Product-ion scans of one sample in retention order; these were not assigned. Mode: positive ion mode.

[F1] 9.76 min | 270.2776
270.276 100
240.230 13
158.070 12
248.228 6
93.090 6
251.120 5

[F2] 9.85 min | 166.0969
166.097 100
124.087 35

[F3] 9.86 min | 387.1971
387.198 100
109.061 27
265.013 26
327.006 19
385.314 17
151.065 14
156.075 11
207.030 10
295.137 10
381.922 9
299.064 7
345.897 3

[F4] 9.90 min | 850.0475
807.996 100
850.044 66
809.020 29
245.937 19
675.965 14
655.990 13
676.025 12
203.123 10
607.989 10
676.954 10
343.750 9
295.072 9
527.274 9
575.499 8
299.936 8
236.964 8
677.471 8
447.260 7
227.918 7
339.938 6
451.954 6
480.004 6
390.800 6
235.973 6
589.475 6
291.215 6
309.956 6
430.961 6
225.921 6
665.538 6
582.435 5
367.181 5
589.502 5
608.979 5
694.002 5
335.220 5

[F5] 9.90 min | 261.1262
120.065 100

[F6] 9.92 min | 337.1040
337.105 100
335.212 25
281.067 18
267.043 17
279.067 17
265.107 16
257.042 15
255.033 14
268.989 14
202.126 13
253.920 13
294.069 13
232.035 12
269.036 9
273.133 9
279.092 9
220.014 8
295.102 6
292.784 5

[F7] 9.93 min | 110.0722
100.950 100
110.069 66
98.954 12
81.952 7

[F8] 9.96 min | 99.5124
89.003 100
88.001 92
97.014 77
92.953 22
83.935 22

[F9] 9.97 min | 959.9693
959.973 100
248.898 3
357.266 3
340.810 3
320.882 2
332.016 2
209.132 2
556.635 2
607.550 2
568.651 2
866.495 2
280.996 2
402.925 2
535.108 2
825.960 2
748.979 2
524.109 2
957.969 2
213.101 1
237.221 1
286.944 1
291.160 1
264.916 1
457.267 1
947.539 1
339.044 1
313.192 1
359.874 1
455.730 1
466.124 1
237.275 1

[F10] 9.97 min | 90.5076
78.000 100
84.994 99
88.006 89
88.999 82
83.938 60

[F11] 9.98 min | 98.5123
88.004 100
90.947 40
87.002 30

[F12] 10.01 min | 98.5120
87.005 100
89.940 18
97.002 16
81.961 13
96.007 11
81.939 11
90.946 11
88.947 8

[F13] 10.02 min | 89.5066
87.003 100
86.951 5
86.006 5
81.935 3

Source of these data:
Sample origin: Homo sapiens
MS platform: maXis
Preparation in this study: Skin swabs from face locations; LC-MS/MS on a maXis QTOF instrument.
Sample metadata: treatment: Colgate facial cleanser; material: facial skin swab; time: day 1, 24 hours after first use
Study: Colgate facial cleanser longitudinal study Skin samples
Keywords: Facial cleanser, skin, temporal
